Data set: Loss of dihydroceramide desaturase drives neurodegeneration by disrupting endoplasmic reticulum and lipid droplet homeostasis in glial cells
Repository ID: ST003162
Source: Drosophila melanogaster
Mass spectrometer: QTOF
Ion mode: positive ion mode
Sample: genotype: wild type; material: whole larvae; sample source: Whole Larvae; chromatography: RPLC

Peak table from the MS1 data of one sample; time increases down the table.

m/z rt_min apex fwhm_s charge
816.707 22.15 6.2e3 9 -
837.635 22.15 2.7e3 8 -
901.804 22.15 1.4e3 7 -
752.675 22.16 6.0e3 8 1
821.662 22.16 4.9e3 9 1
773.607 22.16 2.3e3 7 1
842.722 22.16 1.6e3 6 1
82.945 22.16 1.4e3 14 -
757.631 22.17 4.7e3 8 1
847.676 22.18 1.5e3 7 1
784.651 22.20 1.5e3 13 -
778.691 22.22 2.7e3 16 -
783.647 22.23 3.1e3 11 -
107.967 22.26 2.4e3 14 -
994.330 22.33 3.5e3 5 1
782.718 22.38 4.1e3 5 1
781.702 22.38 3.4e3 6 -
830.608 22.38 2.3e3 6 1
796.737 22.39 7.2e3 6 -
807.718 22.39 5.7e3 6 -
495.441 22.40 2.9e3 5 -
808.734 22.41 8.4e3 6 1
856.624 22.41 2.7e3 6 1
829.605 22.42 2.2e3 5 -
521.455 22.42 4.1e3 6 1
855.620 22.43 1.7e3 6 -
816.642 22.44 1.9e3 7 -
833.734 22.45 5.6e3 7 -
882.639 22.45 2.1e3 7 1
547.472 22.45 1.5e3 6 -
834.749 22.46 7.4e3 6 1
123.088 22.46 1.8e3 14 -
874.785 22.47 4.9e3 7 1
859.749 22.48 3.2e3 6 -
860.763 22.49 3.5e3 7 1
92.012 22.50 1.4e3 26 -
914.816 22.52 2.1e3 8 1
865.666 22.53 3.2e3 7 1
849.694 22.54 8.3e3 6 1
885.762 22.54 1.3e3 9 1
928.832 22.55 4.0e3 7 1
871.751 22.57 1.9e3 13 -
754.691 22.62 5.7e3 10 1
759.647 22.62 3.5e3 9 1
870.752 22.62 1.6e3 10 -
786.666 22.62 2.9e3 10 1
123.088 22.62 2.2e3 39 -
158.964 22.62 1.4e3 22 -
1068.348 22.63 3.6e3 5 1
865.803 22.63 1.7e3 12 -
780.707 22.64 8.0e3 10 1
807.724 22.64 3.5e3 14 -
812.682 22.64 1.9e3 14 -
801.637 22.65 1.9e3 11 1
785.662 22.66 5.0e3 10 -
205.069 22.66 1.6e3 18 -
827.653 22.66 1.4e3 14 -
896.770 22.67 5.4e3 6 1
806.723 22.67 5.3e3 14 -
917.700 22.67 2.1e3 6 1
980.863 22.67 1.4e3 6 1
901.726 22.68 3.8e3 5 1
811.678 22.68 3.3e3 14 -
837.694 22.68 1.3e3 8 -
898.772 22.70 3.1e3 10 -
832.738 22.72 1.9e3 17 -
80.948 22.75 3.1e3 24 -
82.945 22.77 1.4e3 16 -
789.636 22.81 4.8e3 5 1
349.215 22.81 2.1e3 208 -
857.637 22.84 2.6e3 5 1
835.749 22.85 6.7e3 6 -
824.765 22.85 4.7e3 6 -
884.656 22.85 3.7e3 6 1
523.471 22.85 1.4e3 6 -
549.487 22.86 3.8e3 5 1
1142.366 22.86 2.8e3 5 1
910.671 22.86 2.7e3 6 1
521.452 22.86 2.3e3 6 1
862.781 22.87 1.0e4 6 1
861.765 22.88 6.4e3 7 -
883.652 22.89 2.1e3 6 -
902.816 22.91 4.6e3 6 1
888.795 22.91 3.1e3 6 1
867.681 22.92 8.1e3 7 1
887.780 22.92 2.8e3 6 -
894.702 22.96 2.3e3 7 1
877.725 22.98 9.1e3 6 1
893.692 22.98 3.1e3 12 -
956.863 22.99 5.3e3 7 1
942.847 22.99 3.4e3 6 1
829.668 22.99 1.8e3 11 -
928.831 22.99 1.4e3 6 -
898.785 23.01 7.4e3 6 -
813.693 23.01 5.7e3 10 1
903.740 23.01 4.6e3 6 1
982.877 23.01 2.3e3 7 1
788.683 23.01 1.7e3 10 -
899.787 23.01 7.0e3 6 1
919.712 23.01 1.7e3 8 1
968.862 23.02 1.5e3 5 -
787.678 23.03 3.4e3 9 1
782.723 23.04 6.7e3 9 1
809.741 23.05 7.1e3 10 -
834.754 23.06 6.7e3 11 -
839.709 23.06 3.4e3 10 1
1217.386 23.06 2.6e3 4 1
1216.385 23.06 1.9e3 6 -
80.948 23.07 3.3e3 18 -
860.769 23.08 1.4e3 17 -
926.802 23.11 2.2e3 11 1
205.069 23.12 1.8e3 6 -
230.064 23.14 1.4e3 12 -
82.945 23.14 1.4e3 20 -
801.694 23.20 5.6e3 6 1
886.672 23.21 1.6e3 5 -
912.687 23.21 3.7e3 5 1
887.670 23.22 1.6e3 4 -
863.781 23.23 8.1e3 7 -
549.487 23.23 3.0e3 5 1
885.668 23.23 2.9e3 5 -
911.683 23.23 2.2e3 6 -
523.473 23.23 1.6e3 5 -
866.814 23.24 6.6e3 6 1
577.519 23.24 2.6e3 5 -
1290.403 23.24 1.7e3 4 1
890.812 23.25 8.7e3 6 1
889.796 23.25 5.9e3 6 -
921.720 23.25 1.7e3 10 1
938.701 23.26 1.9e3 6 1
872.706 23.26 1.4e3 6 -
930.848 23.27 2.3e3 6 1
958.879 23.28 9.1e3 6 1
944.863 23.28 5.7e3 6 1
895.710 23.29 3.7e3 8 1
916.826 23.29 1.9e3 6 1
900.801 23.30 1.0e4 6 1
905.755 23.31 4.1e3 6 1
984.894 23.31 3.2e3 6 1
915.812 23.31 1.4e3 6 -
970.878 23.33 2.3e3 5 1
226.952 23.35 1.4e3 14 -
841.725 23.36 5.4e3 8 1
857.700 23.36 1.5e3 9 1
815.709 23.37 3.6e3 8 1
831.684 23.37 1.4e3 5 -
1365.424 23.37 1.4e3 3 1
810.754 23.39 1.1e4 8 1
862.785 23.40 4.3e3 11 -
867.741 23.40 2.1e3 10 -
123.087 23.51 2.0e3 9 -
845.699 23.53 1.6e3 7 1
913.699 23.53 1.4e3 4 -
274.156 23.53 1.4e3 21 -
908.862 23.54 9.5e3 6 1
871.715 23.54 9.1e3 5 1
829.725 23.54 5.2e3 6 1
891.812 23.54 5.1e3 6 -
918.843 23.54 4.3e3 6 -
895.851 23.54 3.4e3 9 1
940.718 23.54 1.8e3 5 1
892.827 23.55 7.5e3 5 1
917.828 23.55 2.6e3 6 -
577.518 23.55 1.9e3 4 -
932.863 23.55 5.2e3 6 1
897.731 23.56 4.9e3 5 1
929.829 23.56 1.8e3 8 1
972.894 23.57 3.6e3 6 1
923.741 23.57 2.1e3 6 1
919.849 23.57 1.9e3 7 -
986.911 23.58 5.5e3 6 1
907.772 23.58 5.4e3 6 1
869.756 23.63 2.3e3 7 1
948.890 23.64 3.6e3 12 1
864.800 23.64 8.6e3 7 1
432.289 23.64 1.4e3 7 -
838.785 23.67 7.9e3 8 1
843.740 23.68 2.0e3 10 1
890.816 23.69 2.3e3 10 -
123.091 23.69 1.7e3 4 -
205.069 23.72 1.3e3 9 -
420.321 23.79 1.8e3 65 -
923.882 23.81 2.8e3 6 1
857.756 23.82 3.7e3 5 1
899.751 23.82 2.2e3 4 1
123.086 23.82 2.1e3 53 -
919.846 23.82 1.6e3 6 -
936.894 23.83 7.0e3 5 1
948.895 23.83 6.9e3 5 1
974.910 23.83 2.3e3 7 1
883.772 23.84 6.3e3 5 1
388.263 23.84 1.5e3 30 -
988.926 23.84 4.1e3 6 1
909.787 23.84 2.7e3 6 1
931.848 23.84 1.7e3 6 -
930.847 23.86 1.4e3 9 -
82.945 23.87 1.5e3 40 -
893.834 23.90 1.7e3 15 -
572.487 23.94 1.4e3 101 -
866.816 23.94 3.5e3 9 1
